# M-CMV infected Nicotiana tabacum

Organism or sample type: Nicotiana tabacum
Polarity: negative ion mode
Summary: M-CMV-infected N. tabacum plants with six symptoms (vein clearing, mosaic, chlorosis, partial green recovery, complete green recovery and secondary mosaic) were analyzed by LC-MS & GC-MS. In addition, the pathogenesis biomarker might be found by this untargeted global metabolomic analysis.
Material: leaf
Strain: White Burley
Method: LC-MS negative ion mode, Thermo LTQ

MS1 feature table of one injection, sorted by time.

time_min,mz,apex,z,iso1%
6.22,215.2,9.8e2,-,-
6.22,411.2,9.4e2,-,-
6.23,869.4,4.6e3,-,-
6.23,881.8,3.7e3,-,-
6.23,777.7,3.6e3,-,-
6.23,693.7,3.5e3,-,-
6.23,843.5,3.0e3,-,-
6.23,674.9,2.5e3,-,-
6.23,565.7,2.4e3,-,-
6.23,894.2,2.2e3,-,-
6.23,781.3,2.0e3,-,-
6.23,523.3,1.7e3,-,-
6.23,695.6,1.6e3,-,-
6.23,393.9,1.4e3,-,-
6.23,623.6,1.2e3,-,-
6.23,553.6,1.1e3,-,-
6.23,812.2,9.4e2,-,-
6.23,985.1,8.8e2,-,-
6.24,392.5,3.1e3,-,-
6.24,828.3,1.9e3,-,-
6.24,393.3,1.7e3,-,-
6.24,337.5,1.6e3,-,-
6.24,387.2,1.6e3,-,-
6.24,535.0,1.5e3,-,-
6.24,953.3,1.3e3,-,-
6.24,142.3,1.2e3,-,-
6.24,907.7,1.1e3,-,-
6.24,712.5,1.1e3,-,-
6.24,787.8,1.1e3,-,-
6.24,971.7,1.1e3,-,-
6.24,154.0,9.8e2,-,-
6.24,298.3,8.9e2,-,-
6.25,868.2,5.1e3,-,-
6.25,741.6,4.1e3,-,-
6.25,902.0,3.4e3,-,-
6.25,778.7,3.3e3,-,-
6.25,195.0,1.9e3,-,-
6.25,815.6,1.5e3,-,-
6.25,168.1,1.4e3,-,-
6.25,841.3,1.3e3,-,-
6.25,872.3,2.8e3,-,-
6.25,854.5,1.3e3,1,70
6.25,209.2,1.2e3,-,-
6.25,905.6,8.0e2,-,-
6.26,871.4,2.9e3,-,-
6.26,807.4,2.5e3,-,-
6.26,830.6,2.2e3,-,-
6.26,986.9,7.9e2,-,-
6.27,923.9,1.1e3,-,-
6.28,243.0,2.5e3,-,-
6.28,188.1,1.7e3,-,-
6.28,126.2,1.2e3,-,-
6.28,226.1,8.0e2,-,-
6.28,843.3,7.5e2,-,-
6.28,203.0,7.4e2,-,-
6.29,874.4,1.3e3,1,49
6.29,311.1,1.0e3,-,-
6.30,984.7,7.7e2,-,-
6.30,244.1,8.5e2,-,-
6.31,96.3,2.2e3,-,-
6.31,250.2,1.7e3,-,-
6.31,264.9,1.5e3,-,-
6.31,440.1,1.2e3,-,-
6.31,507.0,8.1e2,-,-
6.31,524.6,7.7e2,-,-
6.31,470.7,7.3e2,-,-
6.32,250.7,3.6e3,-,-
6.32,312.6,1.4e3,-,-
6.32,370.8,1.3e3,-,-
6.32,378.9,1.1e3,-,-
6.32,286.8,1.1e3,-,-
6.32,303.4,9.7e2,-,-
6.32,266.5,8.9e2,-,-
6.33,127.0,3.6e3,-,-
6.33,356.7,2.6e3,-,-
6.33,440.6,2.2e3,-,-
6.33,313.0,1.0e3,-,-
6.33,484.8,1.0e3,-,-
6.33,221.1,1.0e3,-,-
6.33,370.0,8.3e2,-,-
6.33,206.2,7.5e2,-,-
6.33,316.8,7.4e2,-,-
6.34,357.0,2.2e3,-,-
6.34,170.1,1.3e3,-,-
6.35,272.8,1.5e3,-,-
6.35,364.8,9.5e2,-,-
6.35,327.0,7.8e2,-,-
6.35,395.9,7.8e2,-,-
6.36,250.9,2.7e3,1,18
6.36,242.3,1.3e3,-,-
6.36,264.2,9.7e2,-,-
6.36,350.8,9.6e2,-,-
6.37,111.1,2.2e3,-,-
6.37,309.1,9.6e2,-,-
6.37,436.9,7.6e2,-,-
6.37,394.9,7.3e2,-,-
6.38,204.2,8.6e2,-,-
6.38,456.6,8.3e2,-,-
6.39,160.2,1.8e3,-,-
6.39,206.9,1.4e3,-,-
6.39,229.9,8.8e2,-,-
6.39,334.0,8.7e2,-,-
6.39,146.0,3.9e3,-,-
6.39,236.3,1.3e3,-,-
6.39,142.1,1.3e3,-,-
6.39,258.8,1.1e3,-,-
6.40,247.0,9.3e2,-,-
6.42,162.0,2.2e3,-,-
6.42,86.1,2.2e3,-,-
6.42,316.6,8.6e2,-,-
6.43,350.1,9.1e2,-,-
6.44,244.9,9.4e2,-,-
6.45,144.1,4.4e3,-,-
6.45,245.1,8.7e2,-,-
6.46,211.1,1.1e3,-,-
6.47,235.1,7.6e2,-,-
6.48,88.2,4.7e3,-,-
6.53,244.3,1.2e3,-,-
6.53,236.7,1.9e3,-,-
6.53,192.1,9.2e2,-,-
6.53,325.2,8.5e2,-,-
6.54,81.0,4.5e3,-,-
6.63,96.2,1.8e3,-,-
6.64,222.1,1.2e3,-,-
6.71,178.2,1.6e3,-,-
6.76,278.9,9.1e2,-,-
6.78,192.9,1.9e3,-,-
6.79,236.3,1.1e3,-,-
6.81,96.2,1.9e3,-,-
6.87,222.1,1.4e3,-,-
6.90,282.6,1.1e3,-,-
6.96,279.3,7.2e2,-,-
7.00,96.2,2.0e3,-,-
7.07,178.2,1.9e3,-,-
7.15,252.6,7.5e2,-,-
7.20,178.3,2.1e3,-,-
7.21,253.1,1.1e3,-,-
7.26,278.6,9.7e2,-,-
7.37,96.2,1.2e3,-,-
7.39,252.7,9.9e2,-,-
